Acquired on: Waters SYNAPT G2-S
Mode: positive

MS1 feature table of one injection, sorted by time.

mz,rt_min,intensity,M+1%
321.239,7.68,3.2e2,-
304.302,7.70,4.5e2,-
277.217,7.70,3.7e2,-
319.224,7.73,5.1e2,-
228.269,7.76,4.9e2,-
194.118,7.76,4.1e2,-
818.358,7.78,3.5e3,51
823.314,7.78,2.5e3,43
334.235,7.80,8.5e2,-
346.313,7.80,5.6e2,-
445.259,7.80,3.3e2,-
200.201,7.83,1.1e3,-
337.274,7.83,6.0e2,-
132.004,7.83,3.3e2,-
242.286,7.84,6.6e2,-
321.203,7.84,3.8e2,-
248.914,7.84,3.8e2,-
272.294,7.86,4.8e2,-
329.209,7.86,3.3e2,-
327.078,7.88,4.8e3,-
347.125,7.90,7.7e2,-
284.296,7.90,4.6e2,-
279.232,7.93,1.9e3,-
334.214,7.93,1.4e3,-
302.267,7.93,1.0e3,-
337.271,7.93,4.9e2,-
289.154,7.95,3.8e3,-
790.591,7.95,6.6e2,-
269.208,7.95,3.4e2,-
311.126,7.96,3.4e2,-
365.136,7.98,3.5e3,-
397.162,7.98,7.8e2,-
255.279,7.98,7.7e2,-
263.198,7.98,4.4e2,-
241.217,7.98,4.1e2,-
279.232,8.00,1.5e3,23
348.329,8.00,5.9e2,-
318.240,8.02,4.9e3,16
296.259,8.02,1.7e3,-
516.242,8.02,3.7e2,-
314.284,8.05,1.7e3,-
468.344,8.07,6.7e2,-
330.338,8.07,4.8e2,-
479.262,8.07,4.0e2,-
305.243,8.07,3.7e2,-
296.295,8.10,3.5e3,-
381.110,8.10,3.1e3,19
105.034,8.10,1.4e3,-
357.169,8.10,9.0e2,-
812.441,8.10,7.0e2,-
413.135,8.10,6.8e2,-
321.240,8.10,4.1e2,-
379.194,8.10,3.7e2,-
163.075,8.11,2.4e3,-
349.162,8.11,7.4e2,-
653.402,8.11,5.3e2,-
660.486,8.11,3.4e2,-
212.238,8.13,1.8e3,-
335.219,8.13,1.8e3,34
561.230,8.13,1.6e3,-
609.379,8.13,1.4e3,-
556.276,8.13,9.6e2,-
119.086,8.13,7.6e2,-
616.463,8.13,6.3e2,-
118.065,8.13,4.9e2,-
498.397,8.13,4.8e2,-
792.598,8.13,3.3e2,-
269.209,8.15,1.9e3,-
587.366,8.15,1.3e3,-
565.352,8.15,1.3e3,-
528.409,8.15,8.8e2,-
543.339,8.15,7.4e2,-
282.279,8.15,6.1e2,-
351.193,8.15,6.1e2,-
374.342,8.15,5.0e2,-
848.630,8.15,4.9e2,-
322.273,8.15,4.6e2,-
376.356,8.15,3.3e2,-
401.234,8.15,3.3e2,-
437.206,8.16,4.6e3,-
429.282,8.16,3.0e3,23
313.236,8.16,1.3e3,-
521.326,8.16,9.9e2,-
151.098,8.16,4.5e2,-
628.438,8.16,4.0e2,-
313.274,8.16,3.6e2,-
797.462,8.16,3.4e2,-
732.511,8.18,5.7e3,37
299.162,8.18,3.6e3,-
776.536,8.18,3.5e3,47
820.562,8.18,1.7e3,47
445.260,8.18,9.4e2,-
864.589,8.18,7.1e2,66
936.569,8.18,6.4e2,-
415.370,8.18,3.4e2,-
395.206,8.20,5.5e3,-
489.283,8.20,4.4e3,18
451.326,8.20,3.6e3,17
149.024,8.20,3.0e3,-
665.388,8.20,1.4e3,45
485.257,8.20,1.1e3,-
467.227,8.20,1.1e3,-
225.112,8.20,1.0e3,-
693.438,8.20,8.5e2,29
671.456,8.20,7.9e2,46
345.264,8.20,7.8e2,-
468.353,8.20,6.5e2,-
753.440,8.20,5.9e2,37
533.309,8.22,5.4e3,30
512.379,8.22,4.5e3,28
583.405,8.22,3.3e3,35
314.342,8.22,2.9e3,-
627.432,8.22,1.7e3,29
665.385,8.22,1.6e3,37
649.413,8.22,1.4e3,31
709.416,8.22,8.9e2,41
344.317,8.22,6.4e2,-
389.289,8.22,6.3e2,-
693.446,8.22,5.0e2,49
177.163,8.22,4.5e2,-
577.335,8.23,4.8e3,26
605.387,8.23,2.9e3,27
621.361,8.23,2.6e3,34
277.215,8.23,5.8e2,-
962.422,8.23,4.0e2,-
194.118,8.23,4.0e2,-
283.264,8.27,2.4e3,-
336.231,8.27,9.7e2,19
317.115,8.27,7.7e2,-
285.168,8.27,6.5e2,-
255.231,8.27,5.9e2,-
256.301,8.27,3.7e2,-
286.310,8.30,2.8e3,18
320.256,8.32,4.4e3,17
280.264,8.32,1.1e3,-
792.588,8.32,9.7e2,-
298.274,8.32,6.2e2,-
263.237,8.32,5.4e2,-
270.316,8.34,6.5e2,-
319.226,8.34,4.7e2,-
110.009,8.34,3.2e2,-
349.235,8.34,3.2e2,-
372.348,8.36,5.3e3,-
400.343,8.36,7.8e2,-
445.268,8.36,6.6e2,-
286.221,8.36,4.6e2,-
279.233,8.36,3.8e2,-
378.264,8.38,6.1e2,-
304.300,8.40,2.4e3,31
457.364,8.40,6.5e2,-
658.475,8.42,2.1e3,-
428.374,8.42,1.6e3,24
600.472,8.42,4.5e2,-
279.231,8.42,3.3e2,-
570.420,8.43,4.1e3,27
614.447,8.43,2.3e3,35
645.463,8.43,5.6e2,-
526.395,8.45,3.5e3,-
283.311,8.45,4.9e2,-
644.495,8.45,3.7e2,-
584.406,8.45,3.5e2,-
228.232,8.47,2.5e3,-
508.377,8.47,2.5e3,25
542.426,8.47,8.9e2,-
586.453,8.47,3.9e2,-
283.225,8.48,2.3e3,-
416.373,8.48,1.8e3,-
598.087,8.48,1.6e3,-
576.107,8.48,1.2e3,-
510.358,8.48,8.3e2,-
722.504,8.48,8.1e2,30
614.059,8.48,7.6e2,-
349.296,8.48,6.8e2,-
512.416,8.48,6.8e2,-
600.464,8.48,5.0e2,-
774.525,8.48,4.5e2,-
678.479,8.50,1.3e3,41
686.467,8.50,7.1e2,35
642.441,8.50,6.4e2,43
556.398,8.50,4.2e2,-
485.393,8.50,4.2e2,-
399.181,8.50,3.2e2,-
358.368,8.52,3.6e3,33
590.425,8.52,2.8e3,25
313.214,8.52,2.3e3,27
634.452,8.52,1.7e3,48
329.188,8.52,6.4e2,-
291.231,8.52,6.1e2,-
599.419,8.52,5.0e2,-
255.212,8.52,4.4e2,-
546.400,8.54,4.2e3,31
502.373,8.54,3.2e3,25
608.392,8.54,8.1e2,-
598.413,8.54,7.5e2,-
347.198,8.54,6.6e2,-
355.333,8.54,3.3e2,-
331.225,8.55,3.1e3,-
458.348,8.55,2.2e3,-
375.251,8.55,1.8e3,27
397.294,8.55,1.5e3,-
